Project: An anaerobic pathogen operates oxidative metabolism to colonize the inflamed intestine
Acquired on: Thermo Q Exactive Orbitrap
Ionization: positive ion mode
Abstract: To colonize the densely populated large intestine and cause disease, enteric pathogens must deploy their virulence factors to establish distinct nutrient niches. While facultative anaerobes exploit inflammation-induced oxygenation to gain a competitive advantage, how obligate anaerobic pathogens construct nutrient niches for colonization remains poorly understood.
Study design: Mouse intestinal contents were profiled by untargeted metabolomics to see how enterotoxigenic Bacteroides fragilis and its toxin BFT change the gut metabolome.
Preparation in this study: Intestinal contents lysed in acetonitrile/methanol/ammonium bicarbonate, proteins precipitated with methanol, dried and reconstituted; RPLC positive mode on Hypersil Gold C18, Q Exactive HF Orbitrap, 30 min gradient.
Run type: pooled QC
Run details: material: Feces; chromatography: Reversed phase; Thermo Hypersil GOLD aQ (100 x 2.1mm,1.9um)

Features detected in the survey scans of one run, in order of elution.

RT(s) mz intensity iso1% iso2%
1501 158.9614 1.6e6 - -
1501 102.0339 4.1e5 - -
1502 141.9587 9.4e5 - -
1502 130.9664 3.3e5 - -
1503 99.0555 6.5e5 - -
1503 87.0808 5.0e5 - -
1503 102.0339 4.4e5 - -
1503 90.5262 7.6e5 - -
1503 137.9875 4.4e5 4 -
1503 158.0029 6.4e5 - -
1504 158.9614 1.7e6 - -
1504 113.9636 1.2e6 - -
1504 141.9587 9.6e5 - -
1504 89.5071 9.2e5 - -
1504 134.0812 5.8e5 - -
1505 92.0374 3.4e5 - -
1505 99.0556 5.1e5 - -
1505 80.0498 6.0e5 - -
1505 130.9664 3.3e5 - -
1506 89.5071 9.1e5 - -
1506 81.5211 3.5e5 - -
1506 90.5262 7.8e5 - -
1507 141.9587 9.3e5 - -
1507 99.0556 5.3e5 - -
1507 130.9664 3.8e5 - -
1508 83.0609 1.4e6 - -
1508 158.9614 1.7e6 - -
1508 113.9636 1.3e6 - -
1509 87.0808 4.7e5 - -
1509 134.0812 5.4e5 - -
1509 81.5210 3.5e5 - -
1509 90.5262 7.9e5 - -
1509 85.0845 4.1e5 - -
1510 106.0863 5.6e5 - -
1510 200.9958 3.2e5 - -
1511 92.0372 3.8e5 - -
1511 81.5210 3.4e5 - -
1512 199.9879 6.8e5 - -
1512 99.0554 6.0e5 - -
1512 134.0812 6.0e5 - -
1512 102.0339 4.1e5 - -
1512 89.5070 8.9e5 - -
1512 106.0862 5.9e5 - -
1512 85.0847 4.6e5 - -
1513 99.0555 5.9e5 - -
1513 102.0339 4.2e5 - -
1513 90.5262 8.1e5 - -
1515 90.5262 7.7e5 - -
1515 80.0498 5.7e5 - -
1515 89.5071 8.4e5 - -
1515 99.0554 6.2e5 - -
1516 87.0808 4.7e5 - -
1516 106.0863 5.4e5 - -
1516 130.9664 3.8e5 - -
1516 186.9563 4.5e5 - -
1517 113.9636 1.4e6 - -
1517 158.9614 1.8e6 - -
1517 87.0808 4.5e5 - -
1518 99.0554 5.8e5 - -
1518 80.0498 5.8e5 - -
1519 113.9637 1.4e6 - -
1519 158.9614 1.9e6 - -
1519 130.9665 3.8e5 - -
1519 73.0648 3.1e5 - -
1519 89.5071 8.2e5 - -
1519 90.5262 8.1e5 - -
1519 176.9720 3.5e5 - -
1520 81.5211 3.4e5 - -
1521 102.0339 3.8e5 - -
1521 89.5071 7.8e5 - -
1521 158.9614 1.8e6 - -
1521 113.9636 1.3e6 - -
1521 141.9587 9.0e5 - -
1522 99.0554 6.0e5 - -
1523 118.0861 2.4e6 - -
1523 171.9930 4.9e5 - -
1523 102.0339 3.3e5 - -
1524 90.5262 7.9e5 - -
1524 141.9587 9.3e5 - -
1525 113.9636 1.3e6 - -
1525 99.0555 5.0e5 - -
1525 89.5071 7.4e5 - -
1527 99.0555 6.1e5 - -
1527 76.0394 3.0e5 - -
1527 90.5262 8.2e5 - -
1527 80.0498 5.2e5 - -
1528 141.9587 9.2e5 - -
1528 87.0808 4.3e5 - -
1528 102.0340 3.1e5 - -
1528 158.9614 1.8e6 - -
1528 89.5071 7.5e5 - -
1529 134.0812 6.3e5 - -
1529 106.0865 5.6e5 - -
1529 80.0498 4.7e5 - -
1529 90.5262 8.2e5 - -
1529 102.0339 3.2e5 - -
1530 141.9587 8.7e5 - -
1531 141.9587 9.0e5 - -
1533 106.0863 6.2e5 - -
1533 81.5211 3.1e5 - -
1534 141.9587 9.1e5 - -
1534 130.9664 3.9e5 - -
1534 113.9636 1.3e6 - -
1535 99.0555 5.8e5 - -
1536 113.9636 1.3e6 - -
1536 89.5071 7.0e5 - -
1537 80.0498 4.4e5 - -
1537 87.0808 4.0e5 - -
1537 158.9614 1.8e6 - -
1537 81.5211 3.1e5 - -
1539 89.5071 6.6e5 - -
1540 90.5262 8.0e5 - -
1540 85.0847 4.5e5 - -
1540 106.0864 6.0e5 - -
1540 118.0861 2.4e6 - -
1541 80.0498 4.4e5 - -
1541 90.5262 7.7e5 - -
1541 106.0864 5.9e5 - -
1541 99.5313 3.4e5 - -
1541 99.0556 4.7e5 - -
1541 130.9665 4.2e5 - -
1541 141.9587 8.8e5 - -
1541 90.5262 7.6e5 - -
1542 99.0554 5.9e5 - -
1542 81.5211 3.1e5 - -
1542 113.9636 1.3e6 - -
1543 87.0808 3.7e5 - -
1543 158.0029 5.8e5 - -
1543 85.0847 5.0e5 - -
1544 89.5071 6.3e5 - -
1544 80.0498 4.0e5 - -
1545 76.0394 3.4e5 - -
1545 134.0812 6.3e5 - -
1546 141.9587 8.1e5 - -
1546 90.5262 8.0e5 - -
1546 81.5211 3.1e5 - -
1546 113.9636 1.2e6 - -
1547 87.0809 3.4e5 - -
1547 83.0609 1.2e6 - -
1547 90.5262 7.8e5 - -
1547 89.5071 5.8e5 - -
1548 87.0808 3.5e5 - -
1549 87.0809 3.1e5 - -
1549 99.0555 5.7e5 - -
1550 85.0846 4.7e5 4 -
1551 141.9587 8.4e5 - -
1552 99.0554 5.6e5 - -
1552 130.9664 3.8e5 3 -
1552 141.9587 8.2e5 - -
1552 87.0808 3.4e5 - -
1552 90.5262 7.2e5 - -
1553 89.5070 5.1e5 - -
1553 134.0812 6.3e5 - -
1553 80.0498 3.7e5 - -
1554 125.9862 4.9e5 - -
1554 130.9664 3.7e5 - -
1555 85.0846 4.7e5 - -
1556 85.0845 5.0e5 - -
1556 141.9587 8.9e5 - -
1556 130.9664 4.0e5 - -
1557 99.0555 5.3e5 - -
1557 113.9636 1.1e6 - -
1557 134.0812 6.2e5 - -
1558 158.9614 1.6e6 - -
1558 113.9636 1.0e6 - -
1558 130.9664 3.6e5 3 -
1558 90.5262 7.3e5 - -
1559 141.9587 8.1e5 4 -
1559 85.0846 4.9e5 - -
1559 130.9665 4.0e5 - -
1559 80.0498 3.4e5 - -
1560 90.5262 7.6e5 - -
1560 134.0812 6.3e5 - -
1560 99.0555 5.5e5 - -
1560 85.0845 5.4e5 - -
1560 89.5071 4.9e5 - -
1560 158.9614 1.6e6 - -
1561 99.5313 3.3e5 - -
1561 90.5262 7.7e5 - -
1561 85.0846 5.4e5 - -
1562 89.5071 4.8e5 - -
1563 141.9587 8.1e5 - -
1563 99.0555 5.9e5 - -
1563 87.0808 3.1e5 - -
1564 80.0498 3.1e5 - -
1564 134.0812 6.4e5 - -
1564 130.9664 3.8e5 - -
1564 141.9587 8.0e5 - -
1564 85.0847 4.6e5 - -
1565 113.9636 1.1e6 - -
1566 85.0846 5.0e5 - -
1566 113.9636 1.0e6 - -
1566 130.9665 3.5e5 - -
1568 134.0812 6.6e5 - -
1570 113.9636 1.1e6 - -
1570 80.0498 3.2e5 - -
1570 83.0609 9.5e5 - -
1570 162.9982 7.1e5 - -
1570 158.9614 1.5e6 - -
1570 89.5071 4.4e5 - -
1571 130.9665 3.6e5 4 -
1573 158.0029 6.6e5 - -
1573 90.5262 7.5e5 - -
1573 99.0555 5.4e5 - -
1573 85.0846 5.2e5 - -
1573 118.0862 2.7e6 - -
1573 141.9587 7.8e5 - -
1573 130.9665 3.6e5 - -
1575 134.0812 6.2e5 - -
1575 85.0847 4.2e5 - -
1575 130.9665 3.5e5 - -
1576 118.0862 2.7e6 - -
1576 141.9587 8.6e5 - -
1576 113.9637 1.1e6 - -
1577 158.9614 1.4e6 - -
1577 85.0846 4.9e5 - -
1577 90.5262 7.2e5 - -
1577 130.9665 3.7e5 3 -
1577 134.0812 6.7e5 - -
1578 106.0863 7.0e5 - -
1578 90.5262 7.0e5 - -
1578 99.0555 4.9e5 - -
1578 134.0812 6.2e5 - -
1579 141.9587 7.7e5 - -
1580 113.9638 9.1e5 - -
1580 99.0555 5.2e5 - -
1580 158.9614 1.5e6 - -
1581 85.0846 5.0e5 - -
1581 110.0200 5.5e5 - -
1581 130.9665 3.7e5 - -
1581 113.9637 1.1e6 - -
1581 141.9587 8.3e5 - -
1581 130.9665 3.9e5 - -
1582 99.5313 3.4e5 - -
1582 110.0200 6.0e5 - -
1582 99.0555 5.2e5 - -
1583 141.9587 7.7e5 - -
1583 134.0812 6.7e5 - -
1584 110.0200 5.4e5 - -
1584 130.9665 3.7e5 - -
1585 141.9587 8.4e5 - -
1586 125.9862 5.1e5 - -
1586 110.0200 4.5e5 - -
1586 162.9982 7.7e5 - -
1586 99.0555 5.4e5 - -
1587 141.9587 8.1e5 - -
1587 134.0812 6.5e5 - -
1588 110.0199 4.3e5 - -
1589 158.9614 1.5e6 - -
1589 90.5262 6.9e5 - -
1589 134.0812 6.1e5 - -
1590 130.9665 3.8e5 - -
1590 141.9587 8.3e5 - -
1591 90.5262 6.9e5 - -
1591 141.9587 7.9e5 - -
1591 99.0554 5.1e5 - -
1591 110.0200 4.7e5 - -
1592 134.0812 6.4e5 - -
1592 141.9587 8.2e5 - -
1592 110.0200 4.6e5 - -
1593 162.9982 8.0e5 5 -
1594 141.9587 8.5e5 - -
1594 99.0556 4.5e5 - -
1595 141.9587 8.9e5 - -
1595 90.5262 7.2e5 - -
1595 99.0555 5.1e5 - -
1596 130.9665 3.7e5 3 -
1596 158.9614 1.4e6 - -
1596 141.9587 9.0e5 - -
1596 89.5071 3.9e5 - -
1597 110.0199 4.4e5 - -
1597 158.0029 5.5e5 - -
1598 141.9587 9.6e5 3 -
1598 85.0845 4.0e5 - -
1598 113.9636 1.1e6 - -
1598 99.0556 3.9e5 - -
1599 74.0964 3.1e5 - -
1599 98.5122 2.0e6 - -
1599 113.9637 1.4e6 - -
1599 141.9587 1.3e6 - -
1599 130.9665 4.1e5 3 -
1599 158.9614 1.5e6 - -
1599 90.5262 6.5e5 - -
1599 110.0200 6.3e5 - -
1599 89.5071 4.0e5 - -
1599 125.9862 4.9e5 - -
1600 134.0812 6.6e5 - -
1600 113.9638 9.5e5 - -
1600 90.5262 6.2e5 - -
1600 110.0199 3.7e5 - -
1601 110.0200 3.3e5 - -
1601 82.5376 3.2e5 - -
1601 83.0609 5.8e5 - -
1601 99.0555 5.2e5 - -
1601 85.0846 4.3e5 - -
1601 158.0029 5.2e5 - -
1601 90.5262 5.8e5 - -
1602 110.0199 3.4e5 - -
1602 85.0846 4.3e5 - -
1602 90.5262 6.4e5 - -
1603 134.0812 6.8e5 - -
1604 139.9822 5.4e5 - -
1604 141.9587 8.1e5 - -
1604 90.5262 5.9e5 - -
1605 90.5262 5.9e5 - -
1605 158.9614 1.4e6 - -
1605 139.9822 5.7e5 - -
1605 83.0609 5.4e5 - -
1606 134.0812 6.4e5 - -
1607 158.9614 1.4e6 - -
1607 113.9636 9.6e5 - -
1607 141.9587 8.6e5 - -
1607 134.0812 6.4e5 - -
1607 90.5262 5.9e5 - -
1607 139.9822 5.1e5 - -
1607 158.0029 5.1e5 - -
1608 158.9614 1.4e6 - -
1608 113.9636 1.1e6 - -
1608 141.9587 9.3e5 - -
1608 134.0812 6.8e5 - -
1608 130.9665 3.9e5 - -
1609 83.0609 6.2e5 - -
1610 90.5262 6.2e5 - -
1610 85.0847 3.8e5 - -
1610 130.9665 3.6e5 - -
1610 134.0812 7.4e5 - -
1611 139.9822 5.3e5 - -
1611 90.5262 5.8e5 - -
1611 141.9587 9.0e5 - -
1612 118.0862 2.7e6 - -
1612 113.9637 1.0e6 - -
1612 141.9587 9.0e5 - -
1612 158.9614 1.4e6 - -
1612 85.0846 3.9e5 - -
1613 158.9614 1.4e6 - -
1614 158.9614 1.4e6 - -
1614 130.9665 3.9e5 - -
1614 134.0812 6.8e5 - -
1614 113.9636 9.5e5 - -
1614 158.9614 1.4e6 - -
1615 90.5262 5.8e5 - -
1615 141.9587 9.0e5 - -
1615 85.0846 3.8e5 - -
1616 134.0812 7.2e5 - -
1617 134.0812 7.3e5 - -
1617 141.9587 9.5e5 - -
1617 139.9822 5.6e5 - -
1618 90.5262 5.8e5 - -
1618 134.0812 7.0e5 - -
1618 139.9822 5.6e5 - -
1619 158.9614 1.4e6 - -
1619 162.9982 8.0e5 - -
1619 113.9637 1.1e6 - -
1619 141.9587 1.1e6 - -
1619 90.5262 5.9e5 - -
1620 141.9587 1.1e6 - -
1620 113.9636 1.2e6 - -
1620 99.0556 5.1e5 - -
1620 125.9862 4.3e5 - -
1620 85.0846 3.9e5 - -
1621 90.5262 6.4e5 - -
1621 130.9664 3.8e5 - -
1621 83.0609 5.6e5 - -
1621 134.0812 6.9e5 - -
1621 90.5262 5.9e5 - -
1622 139.9822 5.5e5 - -
1622 90.5262 5.4e5 - -
1622 158.0029 5.1e5 - -
1623 141.9587 1.0e6 - -
1623 134.0812 6.9e5 - -
1623 82.5376 3.4e5 - -
1623 158.9614 1.5e6 - -
1623 90.5262 5.8e5 - -
1623 141.9587 1.1e6 - -
1624 141.9587 1.1e6 - -
1624 134.0811 6.8e5 - -
1625 134.0812 7.3e5 - -
1625 90.5262 5.9e5 - -
1626 141.9587 1.1e6 - -
1627 125.9862 4.6e5 - -
1627 85.0846 3.8e5 - -
1627 113.9636 1.2e6 - -
1627 89.5071 4.2e5 - -
1628 141.9587 1.4e6 - -
1628 141.9587 1.2e6 - -
1628 113.9636 1.2e6 - -
1628 158.0029 5.1e5 - -
1628 89.5071 3.3e5 - -
1629 90.5262 6.1e5 - -
1630 85.0845 4.2e5 - -
1631 139.9822 5.8e5 - -
1631 85.0846 3.8e5 - -
1631 125.9862 4.4e5 - -
1631 158.9614 1.3e6 - -
1631 162.9982 7.2e5 - -
1632 134.0811 7.8e5 - -
1632 141.9587 1.1e6 - -
1633 141.9587 1.1e6 - -
1633 90.5262 6.2e5 - -
1633 85.0845 4.1e5 - -
